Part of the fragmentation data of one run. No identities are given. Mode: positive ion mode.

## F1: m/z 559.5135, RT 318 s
73.027(8%)  87.011(1%)  164.109(4%)  183.063(4%)  221.133(5%)  435.219(1%)  436.198(2%)  457.269(5%)  458.285(4%)  514.435(2%)  515.321(3%)  515.484(1%)  516.337(1%)  559.513(100%)

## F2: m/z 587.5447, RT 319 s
69.068(4%)  160.079(2%)  289.234(1%)  429.325(2%)  535.794(2%)  542.691(1%)  560.345(1%)  565.389(3%)  587.547(100%)

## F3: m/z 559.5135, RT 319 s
83.083(8%)  184.068(1%)  233.193(4%)  235.124(2%)  304.197(1%)  317.114(3%)  407.361(1%)  457.301(2%)  515.318(5%)  516.309(1%)  559.514(100%)

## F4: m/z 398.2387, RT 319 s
73.028(10%)  85.105(15%)  85.997(11%)  148.115(32%)  184.895(10%)  216.171(8%)  398.235(100%)

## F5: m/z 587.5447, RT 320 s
69.069(3%)  241.047(7%)  400.387(2%)  420.314(1%)  587.546(100%)

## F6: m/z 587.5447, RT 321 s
85.100(1%)  123.124(1%)  164.109(3%)  237.069(1%)  332.255(1%)  449.301(3%)  543.362(2%)  547.357(1%)  565.869(1%)  585.124(1%)  587.546(100%)

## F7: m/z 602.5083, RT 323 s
177.121(3%)  290.137(2%)  470.341(2%)  547.470(3%)  554.247(2%)  556.180(6%)  557.496(3%)  584.495(2%)  598.975(2%)  599.026(3%)  602.511(100%)

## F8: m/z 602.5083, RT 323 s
129.988(3%)  170.164(7%)  176.074(7%)  493.230(3%)  557.494(7%)  602.506(100%)

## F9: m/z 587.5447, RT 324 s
57.068(3%)  59.049(9%)  81.031(4%)  95.088(3%)  115.069(3%)  149.095(3%)  416.332(3%)  459.221(2%)  565.383(3%)  568.373(2%)  585.221(2%)  587.546(100%)

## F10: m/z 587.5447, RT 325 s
72.887(1%)  87.043(2%)  121.065(3%)  138.131(9%)  282.287(7%)  319.219(8%)  401.388(5%)  451.097(1%)  503.313(7%)  567.388(5%)  569.159(6%)  570.534(3%)  585.255(2%)  585.338(3%)  587.549(100%)

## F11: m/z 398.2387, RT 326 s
55.058(5%)  57.067(10%)  57.077(3%)  73.025(13%)  87.043(6%)  90.974(4%)  313.283(6%)  354.319(13%)  398.242(100%)

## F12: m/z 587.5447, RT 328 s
64.978(3%)  67.054(6%)  71.088(5%)  77.036(3%)  81.029(7%)  87.044(1%)  96.077(6%)  127.111(2%)  151.144(7%)  185.132(2%)  232.956(10%)  250.181(2%)  273.182(2%)  301.106(5%)  305.212(1%)  306.203(3%)  313.207(3%)  350.176(3%)  411.464(2%)  425.415(5%)  565.393(9%)  587.549(100%)

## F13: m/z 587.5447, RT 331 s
60.048(6%)  69.070(8%)  81.068(3%)  170.092(5%)  182.189(3%)  306.177(2%)  339.282(3%)  369.220(2%)  421.319(2%)  475.281(5%)  567.357(2%)  583.748(2%)  585.882(1%)  587.545(100%)

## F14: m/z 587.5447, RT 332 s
57.034(4%)  87.047(5%)  90.978(8%)  159.112(1%)  214.060(3%)  544.063(3%)  566.378(2%)  585.312(3%)  587.547(100%)

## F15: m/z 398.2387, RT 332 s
73.029(9%)  108.044(16%)  128.010(12%)  129.987(6%)  135.003(6%)  161.116(17%)  183.028(8%)  301.262(6%)  398.240(100%)

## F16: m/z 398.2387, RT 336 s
73.027(17%)  147.118(8%)  190.151(14%)  218.959(22%)  313.175(7%)  359.248(15%)  382.338(22%)  398.238(100%)

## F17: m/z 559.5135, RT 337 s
57.070(10%)  58.072(13%)  262.253(3%)  299.148(12%)  300.164(1%)  319.055(7%)  390.336(6%)  457.274(3%)  475.275(4%)  489.666(3%)  501.436(7%)  513.369(5%)  515.318(7%)  516.934(2%)  532.375(2%)  559.516(100%)

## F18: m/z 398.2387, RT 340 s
73.028(3%)  85.995(4%)  90.975(19%)  160.114(3%)  245.767(4%)  287.280(7%)  369.338(4%)  382.208(7%)  398.238(100%)

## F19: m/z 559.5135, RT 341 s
88.043(7%)  119.086(6%)  133.101(7%)  135.115(2%)  154.082(7%)  234.029(5%)  276.260(7%)  283.124(8%)  284.231(7%)  457.275(6%)  515.312(23%)  515.360(6%)  515.571(1%)  516.335(3%)  536.350(8%)  559.513(100%)

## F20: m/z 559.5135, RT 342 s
59.052(9%)  137.097(7%)  171.085(18%)  183.062(3%)  203.071(6%)  209.107(5%)  235.200(13%)  264.262(1%)  295.237(3%)  306.234(4%)  337.136(11%)  471.266(5%)  474.230(1%)  499.511(4%)  515.316(40%)  516.315(6%)  536.853(7%)  559.519(100%)

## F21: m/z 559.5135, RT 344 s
87.040(4%)  193.116(3%)  208.150(12%)  233.193(5%)  267.181(10%)  306.153(4%)  322.180(2%)  399.234(9%)  438.802(9%)  457.281(3%)  515.309(27%)  516.335(6%)  557.688(4%)  559.519(100%)

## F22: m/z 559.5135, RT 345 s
89.064(5%)  110.036(12%)  117.087(4%)  123.115(4%)  138.059(17%)  216.170(6%)  427.260(10%)  432.450(4%)  459.290(6%)  470.297(4%)  473.264(7%)  511.997(3%)  513.329(9%)  515.315(37%)  516.600(3%)  559.516(100%)

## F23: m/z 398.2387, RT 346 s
57.069(15%)  89.062(2%)  160.112(11%)  161.122(2%)  384.971(10%)  398.239(100%)

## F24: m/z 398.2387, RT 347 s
57.068(19%)  90.971(11%)  129.988(12%)  139.068(12%)  204.185(7%)  398.243(100%)

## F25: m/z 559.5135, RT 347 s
73.031(4%)  298.137(2%)  341.189(5%)  353.221(2%)  400.231(9%)  409.950(4%)  461.260(2%)  513.348(3%)  513.384(3%)  516.320(10%)  516.396(1%)  533.316(4%)  556.235(1%)  559.511(100%)

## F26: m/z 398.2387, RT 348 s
83.086(2%)  90.974(2%)  129.985(11%)  296.202(4%)  354.343(5%)  395.180(2%)  398.242(100%)

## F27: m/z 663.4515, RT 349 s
57.070(26%)  87.044(5%)  327.077(11%)  383.141(19%)  384.140(5%)  439.202(51%)  440.206(16%)  495.266(100%)  496.268(31%)  497.275(8%)  551.326(15%)  552.333(6%)  553.331(3%)

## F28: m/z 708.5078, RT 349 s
57.069(26%)  97.062(3%)  327.074(5%)  383.140(11%)  384.143(6%)  439.198(27%)  440.206(8%)  495.266(100%)  496.270(47%)  551.329(74%)  552.330(31%)  553.335(13%)  607.391(43%)  608.394(22%)  646.219(4%)  663.445(4%)  664.456(6%)  683.723(4%)

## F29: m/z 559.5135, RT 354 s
110.104(7%)  122.969(4%)  184.063(5%)  277.277(2%)  340.148(4%)  426.134(1%)  457.264(9%)  515.308(16%)  516.308(4%)  541.444(3%)  557.343(1%)  559.512(100%)

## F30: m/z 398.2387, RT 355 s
67.017(4%)  85.998(8%)  91.057(9%)  92.056(15%)  112.084(21%)  228.172(10%)  270.042(8%)  279.118(17%)  314.182(5%)  398.238(100%)

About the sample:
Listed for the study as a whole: Scopulariopsis sp, Beauveria sp.
Instrument: 6545 Quadrupole Time-of-Flight
Sample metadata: material: fungal culture extract; extract: ethyl acetate; strain: CMB-F112
Title: FISH LIBRARY Lipodepsipeptides
MassIVE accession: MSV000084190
